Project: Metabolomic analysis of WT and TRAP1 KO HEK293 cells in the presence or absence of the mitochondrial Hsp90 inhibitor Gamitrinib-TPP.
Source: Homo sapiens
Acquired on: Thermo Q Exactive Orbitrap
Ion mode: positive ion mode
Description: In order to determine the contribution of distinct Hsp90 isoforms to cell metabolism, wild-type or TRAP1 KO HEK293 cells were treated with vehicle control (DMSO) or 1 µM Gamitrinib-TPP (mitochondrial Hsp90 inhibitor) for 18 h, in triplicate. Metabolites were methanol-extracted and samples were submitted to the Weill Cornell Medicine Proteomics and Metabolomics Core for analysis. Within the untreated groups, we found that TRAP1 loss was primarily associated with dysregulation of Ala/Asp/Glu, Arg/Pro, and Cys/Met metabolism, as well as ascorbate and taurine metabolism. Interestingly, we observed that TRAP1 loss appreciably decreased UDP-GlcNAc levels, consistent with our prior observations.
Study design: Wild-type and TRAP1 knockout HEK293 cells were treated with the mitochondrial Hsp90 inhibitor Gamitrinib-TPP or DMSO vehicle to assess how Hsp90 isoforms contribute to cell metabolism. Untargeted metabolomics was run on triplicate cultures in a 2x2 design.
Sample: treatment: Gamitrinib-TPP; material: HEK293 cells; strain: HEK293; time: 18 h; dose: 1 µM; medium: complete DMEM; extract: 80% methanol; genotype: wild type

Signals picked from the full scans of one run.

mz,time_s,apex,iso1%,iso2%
83.060,295,1.7e6,-,-
246.170,299,1.9e6,13,1
83.060,304,1.6e6,-,-
81.045,309,1.4e6,-,-
83.060,323,1.7e6,-,-
130.159,323,5.5e5,-,-
232.154,334,9.1e6,12,1
83.060,334,1.7e6,-,-
136.062,342,1.1e6,6,-
81.045,356,1.2e6,-,-
114.066,358,6.3e6,4,-
136.048,358,6.7e5,5,-
227.125,358,3.2e5,10,-
83.060,368,1.7e6,-,-
598.263,368,5.1e5,73,-
599.270,378,5.4e5,65,-
83.060,379,2.2e6,-,-
81.045,379,1.2e6,-,-
218.139,380,2.0e7,11,1
240.120,380,2.8e5,13,-
158.118,382,7.1e5,9,-
95.060,384,4.1e5,-,-
165.051,389,1.4e6,-,-
81.045,391,1.2e6,-,-
128.953,400,7.3e5,-,-
165.051,402,1.5e6,-,-
81.045,406,1.1e6,-,-
83.060,420,2.1e6,-,-
207.113,422,4.3e5,14,-
262.165,422,2.9e5,16,-
166.086,424,5.7e7,10,-
120.081,424,4.1e6,6,-
210.050,424,1.8e6,11,-
397.111,424,3.3e5,23,-
190.086,424,3.1e5,11,-
81.045,425,1.2e6,-,-
104.071,426,3.8e5,-,-
86.096,427,1.6e6,-,-
124.087,432,9.7e5,-,-
86.096,434,4.5e6,5,-
132.096,434,5.2e5,-,-
133.099,434,2.9e5,-,-
132.102,436,9.1e7,0,-
133.105,436,6.3e6,3,1
130.159,436,5.2e5,-,-
136.062,436,2.9e5,-,-
173.128,437,8.3e5,10,-
130.086,437,3.5e5,9,28
83.060,439,2.3e6,-,-
81.045,439,1.2e6,-,-
255.119,439,4.4e5,13,-
204.123,440,3.6e7,10,1
242.100,440,3.5e6,9,1
291.070,440,5.3e5,11,-
137.046,440,5.1e5,6,-
226.105,440,4.3e5,10,-
220.118,441,5.7e6,10,1
264.082,442,4.6e5,-,-
118.086,445,1.3e7,5,-
140.068,445,1.1e6,6,-
124.087,445,9.4e5,-,-
83.060,447,2.3e6,-,-
104.992,449,4.7e5,-,-
114.091,452,2.0e6,-,-
198.087,454,1.5e6,9,-
277.101,455,3.0e5,-,-
132.102,457,8.5e7,7,-
176.066,457,1.2e6,7,-
86.096,459,5.5e6,6,-
133.099,460,2.8e5,5,-
171.076,461,4.9e5,7,-
162.076,462,5.4e5,7,-
83.060,469,1.3e6,-,-
81.045,469,1.1e6,-,-
328.139,471,5.5e5,-,-
205.097,478,4.5e6,12,1
159.092,478,4.4e5,10,-
249.061,478,3.7e5,12,-
188.071,479,2.4e6,12,-
83.060,479,1.6e6,-,-
294.154,482,1.0e6,13,2
141.066,482,6.0e5,7,-
316.136,482,2.9e5,15,-
150.058,483,1.8e7,0,5
133.032,483,2.3e6,5,5
151.062,483,1.0e6,1,4
194.022,483,5.0e5,5,4
104.053,485,3.4e5,5,-
135.003,491,5.5e5,4,-
128.953,502,7.9e5,1,-
222.005,504,3.8e5,-,-
206.027,504,3.0e5,-,-
104.992,506,5.2e5,-,-
162.050,511,4.8e5,9,-
83.060,515,1.3e6,-,-
118.086,516,2.6e7,6,-
72.081,516,1.3e6,6,-
160.034,519,9.6e5,6,-
116.071,520,7.8e7,0,-
117.074,520,4.3e6,2,1
70.065,520,1.1e6,5,-
124.087,520,8.7e5,-,-
170.092,521,2.2e6,11,1
83.060,521,1.4e6,-,-
81.045,521,9.9e5,-,-
174.014,523,1.0e6,6,6
132.102,523,9.0e5,-,-
325.038,523,7.1e5,13,-
303.056,523,4.5e5,-,-
215.040,523,3.0e5,9,-
124.087,525,8.9e5,-,-
141.066,526,4.2e5,7,-
206.027,539,2.9e5,-,-
247.004,541,2.8e5,-,-
222.005,542,3.4e5,8,-
165.051,543,2.9e6,11,-
183.061,543,3.5e5,4,15
83.060,547,1.9e6,-,-
206.077,547,1.5e6,10,14
222.055,547,1.1e6,-,-
225.072,547,4.8e5,-,-
162.112,548,2.9e7,8,1
181.028,548,2.0e6,-,-
192.024,548,6.6e5,6,-
146.165,548,6.4e5,9,-
241.049,548,4.1e5,-,-
182.081,552,1.6e7,10,1
146.118,552,5.6e6,8,-
136.076,552,1.8e6,9,-
160.133,552,1.6e6,8,1
165.054,552,1.6e6,9,-
123.044,552,2.8e5,9,-
226.045,553,1.0e6,10,-
139.050,554,9.8e5,7,-
144.102,557,3.3e5,-,-
104.107,565,9.9e5,-,-
83.060,566,1.2e6,-,-
104.107,570,3.4e6,-,-
122.081,570,2.1e6,6,-
170.092,570,7.9e5,-,-
81.045,575,8.5e5,-,-
128.953,578,8.8e5,-,-
104.107,581,4.1e6,0,-
205.068,582,2.8e5,-,-
385.129,589,3.0e5,14,4
104.071,590,1.1e6,5,-
166.053,591,1.8e6,4,4
188.035,594,9.3e5,5,4
203.052,596,1.5e6,6,1
234.077,596,8.9e5,-,-
263.061,596,5.3e5,-,-
105.042,598,1.1e6,5,-
81.045,598,8.5e5,-,-
244.079,598,4.1e5,8,-
132.067,599,2.5e6,-,-
133.074,600,1.8e6,-,-
83.060,602,1.7e6,-,-
176.040,605,7.7e5,6,-
132.089,606,3.0e5,-,-
132.071,608,2.6e6,-,-
118.086,608,1.0e6,-,-
307.110,608,3.2e5,-,-
132.069,610,1.1e6,-,-
344.133,610,3.0e5,26,-
285.128,611,3.1e6,9,-
132.072,611,2.9e6,-,-
83.060,611,1.8e6,-,-
416.197,611,6.4e5,12,-
132.085,611,5.8e5,-,-
158.165,611,3.8e5,-,-
195.085,611,3.0e5,-,-
249.156,611,2.8e5,-,-
154.059,612,2.7e7,4,1
263.146,612,1.9e7,8,1
136.048,612,7.1e6,5,-
170.032,612,4.5e6,6,7
280.092,612,2.5e6,10,-
258.110,612,2.4e6,10,-
264.143,612,4.2e5,-,-
296.065,612,3.2e5,-,-
155.056,612,3.1e5,-,-
133.080,613,1.8e7,2,1
133.074,613,4.3e6,5,-
177.075,613,5.9e5,-,-
114.066,613,4.1e5,-,-
132.077,614,4.0e8,0,-
295.098,614,3.1e5,-,-
90.055,617,7.2e6,4,-
132.090,617,4.0e5,-,-
120.065,618,3.1e7,4,-
110.071,618,9.3e5,-,-
124.087,618,9.0e5,-,-
260.135,618,3.5e5,-,-
102.055,619,1.9e6,5,-
391.101,619,1.0e6,13,-
380.151,619,2.8e5,26,-
83.060,620,2.1e6,-,-
164.029,620,1.8e6,5,-
118.086,620,1.3e6,-,-
74.060,620,1.2e6,4,-
